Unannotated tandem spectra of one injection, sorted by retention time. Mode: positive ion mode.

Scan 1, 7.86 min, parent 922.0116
922.014 100
267.268 22
341.306 17
489.267 9
254.146 7
523.467 6
560.520 5
508.302 4
342.298 4
388.281 4
434.204 4
115.057 3
416.242 3
111.123 3
126.142 3
99.087 3
202.983 3
336.013 3

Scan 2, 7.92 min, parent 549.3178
549.319 100
401.226 8
381.304 4
123.045 4
101.079 3
402.238 3
513.178 3
347.254 3
259.175 2
493.994 2
123.079 2
237.180 2
402.152 2
158.993 2
171.036 2
189.132 2
499.185 2
97.109 2

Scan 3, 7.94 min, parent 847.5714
489.259 100
381.296 75
490.264 31
382.298 16
491.268 6
507.270 5

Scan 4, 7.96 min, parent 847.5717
489.259 100
381.295 47
490.261 41
382.300 12
507.271 5
491.270 5

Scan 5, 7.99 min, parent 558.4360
256.263 100
558.435 31
257.265 17

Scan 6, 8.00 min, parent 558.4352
256.263 100
558.435 35
257.266 17

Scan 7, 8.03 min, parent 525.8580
133.104 100
199.181 19
227.176 18
201.125 17
328.193 14
105.074 13
229.119 10
153.093 9
185.165 9
147.082 7
366.263 7
256.263 7
441.271 6
245.185 6
342.203 6
134.113 6
237.219 6
171.103 6

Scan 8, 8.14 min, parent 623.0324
540.006 100
623.033 82
477.988 36
558.017 35
475.993 24
393.970 24
455.989 21
413.976 17
415.972 16
541.007 13
331.953 13
351.960 10
457.984 10
289.944 8
125.995 6
395.963 6
333.952 5
559.017 5

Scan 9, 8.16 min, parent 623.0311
540.005 100
623.032 89
477.987 38
558.018 30
393.971 24
475.993 23
455.987 18
331.953 15
413.976 14
541.007 13
415.970 13
351.960 10
329.957 8
289.942 7
373.966 6
457.980 6
352.940 5
478.986 4

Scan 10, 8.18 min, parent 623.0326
540.006 100
623.031 90
477.988 44
558.015 36
393.971 26
455.986 24
475.993 21
413.977 15
415.972 15
331.953 13
541.008 12
351.958 9
457.982 6
353.955 6
287.947 6
289.945 6
478.990 6
559.024 6

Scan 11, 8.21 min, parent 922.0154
922.015 100
549.320 31
550.331 9
198.980 7
722.483 5
209.085 5
395.145 5
162.908 4
877.448 4
397.183 4
323.149 4
281.068 4
237.115 4
387.282 4
343.136 4
527.184 4
123.046 3
624.348 3

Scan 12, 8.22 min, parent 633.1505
633.149 100
357.063 21
225.046 20
287.005 15
299.055 12
286.014 12
356.066 12
300.064 11
355.069 11
361.029 10
358.081 9
301.055 9
285.007 8
226.045 8
329.239 7
265.143 7
305.013 7
359.059 6

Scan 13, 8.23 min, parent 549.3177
549.315 100
401.227 13
315.155 4
402.235 2
253.137 1
381.293 1
408.384 1
287.157 1
316.159 1
211.092 1
291.124 1
123.043 1
474.430 1
547.405 1
403.225 1

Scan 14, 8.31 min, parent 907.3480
907.354 100
886.367 2
768.307 2
887.377 1
690.255 1
515.199 1
537.501 1
808.336 1
247.164 1
381.296 1
119.085 1
230.145 1
353.255 1
689.244 1
191.102 1
125.100 1
377.052 1
691.271 1

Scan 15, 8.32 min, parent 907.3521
907.351 100
537.483 6
515.192 4
162.905 3
689.260 3
139.089 2
119.092 2
809.345 2
259.062 2
401.747 2
223.088 2
538.501 2
245.924 2
384.122 2
399.185 2
551.324 2
437.189 2
262.902 2

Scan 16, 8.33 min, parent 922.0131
922.016 100
537.496 11
198.966 6
301.214 6
259.175 5
346.226 5
344.777 5
789.997 5
718.834 5
141.082 5
202.879 4
805.390 4
510.470 4
245.146 4
266.138 4
290.054 4
764.385 4
253.103 4

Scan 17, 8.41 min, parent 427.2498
247.013 100
232.996 89
229.002 87
213.007 83
197.012 58
427.250 58
198.992 47
265.074 41
214.988 41
217.000 35
231.012 33
281.068 22
179.003 19
164.987 17
247.064 16
230.004 15
214.009 15
233.994 14

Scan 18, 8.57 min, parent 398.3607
128.074 100
100.080 24
100.044 14
129.076 8
95.087 5
209.078 4
154.057 4

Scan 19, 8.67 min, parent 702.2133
355.070 100
164.010 94
299.060 63
537.487 61
225.044 60
359.028 47
559.474 44
223.062 43
120.973 39
356.075 29
538.493 25
300.061 25
285.014 24
700.496 23
355.026 18
657.433 15
301.059 15
167.059 14

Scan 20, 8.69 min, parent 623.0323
540.006 100
623.032 82
477.989 40
558.017 31
393.970 27
475.993 21
455.985 21
413.976 15
415.973 15
351.958 12
331.955 11
541.007 11
457.983 9
289.943 8
373.962 7
395.965 6
287.947 6
329.957 6

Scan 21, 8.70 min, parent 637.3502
637.347 100
284.816 10
495.446 7
489.263 5
495.404 5
193.072 4
496.432 4
193.199 4
387.165 3
306.248 3
339.146 3
635.184 3
161.099 3
109.104 3
227.092 3
162.912 3
275.115 3
547.273 3

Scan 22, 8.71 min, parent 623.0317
540.005 100
623.032 100
477.986 44
558.017 34
475.993 21
393.969 20
455.988 19
415.971 15
541.008 14
413.975 14
331.952 12
457.982 9
289.941 8
351.958 7
353.955 6
395.970 6
478.991 5
291.938 5

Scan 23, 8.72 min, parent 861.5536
415.174 100
471.236 86
527.298 73
416.178 25
528.303 25
472.240 23
563.226 19
619.290 15
581.236 13
675.355 12
163.114 11
731.418 10
219.173 9
564.229 7
529.305 7
732.418 6
149.061 6
417.180 6

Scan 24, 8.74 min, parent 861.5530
471.237 100
415.175 97
527.299 89
528.302 38
416.175 27
563.227 23
472.239 22
675.360 15
219.176 14
163.113 13
581.236 12
267.130 11
149.063 11
583.359 9
619.302 9
205.124 7
259.167 7
417.178 6

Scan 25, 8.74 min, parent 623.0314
540.005 100
623.031 90
477.988 39
558.016 29
475.994 23
393.969 20
455.986 17
415.971 14
413.976 14
351.958 12
541.007 11
331.953 11
289.943 7
457.983 6
290.927 5
559.020 5
478.987 5
329.959 5

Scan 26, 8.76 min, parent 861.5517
259.169 100
415.173 83
471.238 76
527.303 50
416.179 32
260.171 25
528.308 24
472.238 17
619.287 16
149.061 16
203.108 15
563.225 14
731.422 12
581.244 11
205.121 10
583.363 9
637.297 9
219.174 9

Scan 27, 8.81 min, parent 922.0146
922.014 100
415.178 52
472.242 25
527.296 20
416.180 19
220.176 15
528.317 12
753.460 11
261.149 10
471.234 10
259.167 9
417.175 8
219.139 7
203.070 7
564.232 7
198.976 6
163.120 6
529.243 6

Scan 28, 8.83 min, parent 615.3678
133.103 100
147.081 67
149.099 23
150.115 15
105.073 14
155.110 12
134.106 11
237.105 8
104.920 7
320.199 7
129.074 7
284.031 7
613.539 7
99.083 7
207.136 7
99.998 6
179.094 6
209.075 6

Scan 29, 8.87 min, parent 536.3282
309.104 100
253.042 87
365.165 84
366.169 21
310.106 12
254.046 11
282.277 9
421.229 8
271.053 6
327.118 6
383.172 6
147.119 5
422.231 4

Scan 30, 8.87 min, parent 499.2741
499.278 100
237.114 6
179.193 6
130.099 6
197.087 5
172.995 5
497.369 5
149.027 5
212.253 4
393.228 4
180.065 4

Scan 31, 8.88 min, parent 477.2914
253.042 100
309.103 42
365.166 26
254.045 14
271.053 11
147.118 11
310.109 9
327.119 5

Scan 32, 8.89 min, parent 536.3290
253.041 100
309.104 99
365.165 84
282.278 24
366.168 17
310.109 15
254.044 14
271.047 10
421.226 10
283.286 8
147.118 7
327.115 6
177.012 4

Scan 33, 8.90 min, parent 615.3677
133.103 100
147.083 42
134.105 14
148.090 9
105.074 9
155.109 9
149.099 8
123.081 7
255.174 6
256.254 6
197.081 5
141.092 5
224.104 5
153.095 5

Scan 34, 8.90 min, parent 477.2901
253.043 100
309.101 50
254.049 21
365.165 16
251.045 13
307.109 13
272.048 9
310.117 8
121.105 8
279.172 7
255.053 7
164.071 7
475.340 7
195.031 6
147.131 6
252.050 6
459.352 6
147.086 6

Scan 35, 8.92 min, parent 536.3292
365.165 100
309.104 100
253.042 85
282.279 58
366.168 16
147.121 16
310.110 15
421.231 13
327.110 12
254.046 10
137.137 8
365.112 7
363.172 7
299.302 6
383.162 6
281.296 6
399.787 5
305.164 5

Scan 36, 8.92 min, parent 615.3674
133.104 100
147.084 33
134.108 13
149.099 12
105.074 8
137.099 6
107.091 6
319.194 5
255.174 5
201.131 5
165.097 4
150.103 4
173.106 4
288.154 4

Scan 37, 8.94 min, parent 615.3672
133.103 100
147.081 30
149.098 14
134.107 12
153.090 4
140.070 4

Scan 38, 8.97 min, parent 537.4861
309.103 100
282.281 79
365.164 75
253.044 67
366.170 21
299.312 18
421.231 13
283.283 13
336.799 11
256.257 10
109.102 10
537.482 9
148.129 9
499.269 9
327.114 8
123.121 8
299.250 8
383.183 8

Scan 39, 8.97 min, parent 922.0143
922.012 100
753.468 11
286.252 10
299.249 10
313.277 8
149.091 7
467.107 7
418.053 6
323.145 6
537.491 6
355.081 6
429.097 6
268.997 5
296.094 5
446.255 5
236.094 5
537.543 5
356.074 5

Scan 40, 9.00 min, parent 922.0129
922.018 100
198.973 11
299.257 11
285.240 10
523.476 9
313.272 8
251.092 6
299.183 6
426.970 5
582.254 5
379.172 5
437.169 5
538.519 5
572.062 5
500.287 4
647.607 4
418.909 4
182.877 4

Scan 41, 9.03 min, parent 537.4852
282.278 100
309.105 48
253.045 43
283.285 35
365.169 32
310.108 23
109.105 14
123.120 14
281.291 13
284.296 12
366.176 11
137.129 11
209.080 10
363.167 10
327.121 9
253.017 9
179.105 8
336.803 8

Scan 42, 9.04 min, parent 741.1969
299.060 100
167.057 59
239.094 42
359.028 40
225.042 28
300.061 24
360.029 22
415.029 19
344.977 16
281.051 16
301.058 14
416.036 12
355.069 10
429.085 10
285.007 10
361.029 8
149.045 8
221.084 7

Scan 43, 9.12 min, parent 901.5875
901.590 100
195.002 12
645.354 9
659.364 8
299.260 6
646.349 5
537.481 5
538.490 3
675.340 2
731.487 2
314.274 2
523.470 2
219.181 2
731.420 2
251.186 2
313.270 2
327.282 2
199.994 2

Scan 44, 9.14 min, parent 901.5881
901.589 100
645.346 10
659.361 6
646.356 5
300.263 2
313.271 2
195.006 2
660.364 2
314.277 1
299.259 1
539.495 1
538.488 1
365.098 1
647.341 1
631.329 1
673.370 1
619.292 1
347.089 1

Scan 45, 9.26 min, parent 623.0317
540.006 100
623.032 82
477.987 37
558.016 33
393.969 25
475.995 24
455.985 24
415.973 17
331.954 15
541.012 14
413.977 12
289.943 11
351.960 9
457.979 7
290.926 7
353.954 6
478.992 5
269.938 5

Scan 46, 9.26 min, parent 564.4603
282.283 100
310.308 68
206.153 23
311.319 15
462.388 14
463.402 12
327.340 12
281.297 11
283.279 9
182.083 9
564.467 9
299.306 8
285.120 7
339.111 7
135.085 7
205.168 7
389.205 6
282.237 6

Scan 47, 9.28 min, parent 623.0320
540.005 100
623.033 73
477.987 39
558.016 33
475.991 22
393.970 21
413.976 19
455.987 17
415.973 17
331.951 12
351.957 11
541.009 11
457.983 7
289.943 7
125.994 6
353.956 6
333.943 5
329.957 5

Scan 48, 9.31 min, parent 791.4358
791.433 100
261.216 4
349.185 3
165.095 3
300.319 3
650.402 3
262.059 3
365.154 3
423.213 3
109.103 3
190.907 3
301.308 3
588.504 3
215.124 3
299.251 3
239.248 3
553.399 3
124.090 3

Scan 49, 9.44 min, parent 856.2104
856.211 100
361.023 43
356.056 33
355.065 26
301.060 21
299.061 21
359.026 19
194.990 18
358.073 17
357.070 17
359.061 15
226.970 14
195.009 13
551.487 13
431.076 12
224.069 11
223.067 11
689.437 11

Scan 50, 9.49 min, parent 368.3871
368.384 100
102.097 16
107.091 12
114.098 7
176.085 7
283.108 7
307.114 6
130.130 6
154.083 6
209.082 6
205.049 6
269.101 6
133.109 6
105.077 6
243.097 5
195.099 5

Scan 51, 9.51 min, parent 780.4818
780.478 100
400.198 7
456.264 6
344.139 5
462.180 3
147.119 3
734.466 2
401.199 2
518.236 2
512.327 2
725.521 2
261.167 2
225.048 2
574.317 2
434.193 2
458.286 2
476.233 2
197.080 1

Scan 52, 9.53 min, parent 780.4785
780.478 100
400.201 8
456.261 6
344.140 6
462.181 3
401.207 2
457.262 2
490.246 2
532.295 2
734.471 2
147.117 2
512.321 2
735.489 1
434.188 1
205.106 1
476.228 1
261.164 1
480.198 1

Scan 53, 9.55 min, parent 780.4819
780.479 100
400.205 13
518.244 5
211.097 5
190.900 5
119.087 5
357.072 5
456.266 5
181.086 4
435.178 4
439.219 4
130.161 4
321.115 4
344.104 4
591.364 4
261.171 4
299.065 4
233.116 3

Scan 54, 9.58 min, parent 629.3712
629.372 100
515.369 5
223.067 4
95.091 4
627.528 4
149.132 4
459.223 4
383.142 4
123.045 4
230.035 4
223.125 3
223.098 3
478.113 3
571.508 3
100.116 3
172.010 3
283.181 3
197.118 3

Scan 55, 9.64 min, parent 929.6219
929.622 100
645.345 12
137.092 9
299.260 9
115.084 8
687.400 8
265.140 7
615.616 6
433.215 6
523.611 6
149.134 6
321.093 6
588.566 5
192.099 5
365.125 5
381.153 5
347.089 5
121.062 5

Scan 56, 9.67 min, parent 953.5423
563.227 100
619.290 55
675.355 36
564.227 35
415.173 32
731.415 25
620.299 23
163.114 22
676.358 14
732.419 13
149.061 9
471.236 9
107.054 9
527.305 8
711.270 8
205.124 7
164.118 6
621.301 6

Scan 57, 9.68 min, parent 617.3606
219.172 100
540.004 72
615.574 48
614.479 34
615.535 33
259.168 30
220.179 25
354.133 25
558.025 24
614.515 23
336.126 21
291.101 18
353.123 18
352.132 17
133.102 16
477.991 15
565.342 14
260.170 14

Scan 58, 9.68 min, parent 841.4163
563.222 100
564.230 41
107.054 33
619.296 28
620.289 27
163.114 24
415.170 23
675.359 17
219.178 15
457.177 12
149.063 10
287.181 9
205.125 9
767.340 8
416.172 8
123.117 7
164.088 6
220.175 6

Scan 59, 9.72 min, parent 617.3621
615.579 100
259.172 56
219.174 55
615.526 19
393.968 16
615.462 15
336.111 14
540.000 13
521.217 13
333.053 13
614.478 11
222.176 10
523.223 9
109.103 8
203.113 8
355.135 8
299.271 8
205.118 8

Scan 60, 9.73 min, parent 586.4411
474.318 100
558.011 68
284.292 61
427.254 57
418.247 51
213.006 40
300.284 38
285.298 37
476.311 27
281.072 26
419.247 26
247.015 25
530.382 25
474.262 24
428.251 21
218.076 21
584.499 21
362.181 19

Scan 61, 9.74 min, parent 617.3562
259.167 100
615.581 76
219.174 51
260.169 23
203.103 21
614.505 11
336.120 10
199.099 9
161.101 8
163.074 7
614.251 7
220.192 6
338.119 6
291.097 6
123.086 6
167.990 6
203.149 6
293.118 5

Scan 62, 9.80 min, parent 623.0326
540.004 100
623.033 76
477.991 41
558.014 33
275.164 29
229.159 23
517.462 21
247.168 20
393.967 19
191.107 17
455.991 15
331.952 13
475.993 13
257.155 12
413.976 12
415.975 10
457.983 10
541.005 9

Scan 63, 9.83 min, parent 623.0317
540.007 100
623.032 85
477.989 37
558.019 37
393.971 29
475.988 21
455.985 20
415.970 17
413.980 15
541.007 11
269.939 9
289.946 8
351.958 7
373.963 7
247.168 7
333.954 7
287.943 6
349.967 6

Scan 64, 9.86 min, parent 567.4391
567.441 100
282.278 83
310.308 73
283.280 23
311.311 20
327.333 14
284.293 12
312.323 11
300.306 9
281.291 7
299.310 6
309.324 6
467.361 6
125.071 6
223.097 6
312.257 5
565.448 5
193.083 5

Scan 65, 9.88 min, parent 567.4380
567.439 100
310.311 79
282.279 62
283.284 20
311.307 17
299.305 16
327.331 11
309.328 10
281.296 9
205.090 9
223.093 8
101.078 7
293.178 7
252.093 7
284.285 7
257.269 7
160.125 7
468.345 7

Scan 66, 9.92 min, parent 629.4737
629.475 100
193.087 3
219.097 2
307.151 2
319.147 2
470.202 2
249.152 2
175.071 2
236.097 2
251.067 2
191.036 2
166.100 1
226.035 1
258.133 1
627.944 1
363.180 1
377.175 1
627.555 1

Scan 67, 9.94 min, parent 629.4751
629.475 100
249.145 15
503.373 4
193.163 4
261.150 3
338.231 3
295.118 3
355.070 2
308.149 2
262.147 2
304.017 2
174.992 2
151.127 2
153.054 2
181.088 2
250.154 2
259.099 2
137.140 2

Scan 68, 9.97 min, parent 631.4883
631.496 100
629.469 41
249.145 35
503.369 27
209.079 10
629.550 9
291.024 9
405.215 8
299.066 8
417.296 7
223.055 6
527.357 6
285.014 6
345.144 6
284.860 6
265.092 6
356.063 5
137.106 5

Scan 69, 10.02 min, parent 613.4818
613.473 100
137.059 14
123.046 12
283.268 10
351.175 6
272.073 6
217.152 6
235.146 6
295.120 6
150.087 5
251.120 5
304.979 5
249.101 5
279.080 5
107.970 5
223.171 5
274.025 5
310.283 5

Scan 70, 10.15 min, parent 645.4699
543.402 100
645.471 48
544.403 32
251.128 23
514.373 18
223.097 15
499.335 11
643.455 11
515.376 11
101.031 10
643.567 8
197.080 7
179.070 6
181.131 5
543.317 5
545.413 5
291.193 4
123.045 4

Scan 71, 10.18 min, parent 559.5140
559.510 100
256.262 11
557.498 11
179.072 10
557.438 10
123.042 9
267.119 8
503.263 8
97.069 7
428.224 7
301.070 7
293.096 6
319.143 6
543.466 6
197.005 6
111.085 6
299.060 6
185.066 6

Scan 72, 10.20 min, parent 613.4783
613.483 100
361.198 7
557.409 4
310.306 3
367.172 2
285.020 2
325.115 2
281.291 2
565.562 2
223.055 2
353.154 2
223.095 2
250.117 2
177.027 2
121.101 2
211.028 2
251.144 2
353.984 2

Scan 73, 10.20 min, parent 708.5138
495.264 100
551.330 88
607.389 78
552.329 40
663.452 37
608.394 25
664.453 24
496.271 23
439.201 14
497.272 7
537.483 6
665.471 6
293.141 5
553.326 5
383.143 5
607.292 4
198.976 4

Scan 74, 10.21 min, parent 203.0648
203.066 100
133.976 12
163.060 10
188.044 10
107.058 8
189.044 8
118.072 7
162.104 7
201.107 7
142.069 6
137.981 6
153.980 6
159.101 6
170.073 6
174.102 6
160.074 6
135.964 5
160.096 5

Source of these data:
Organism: Bacillus subtilis
Instrument: maXis
Sample: strain: EA-CB0015; genotype: morphotype ML
Dataset: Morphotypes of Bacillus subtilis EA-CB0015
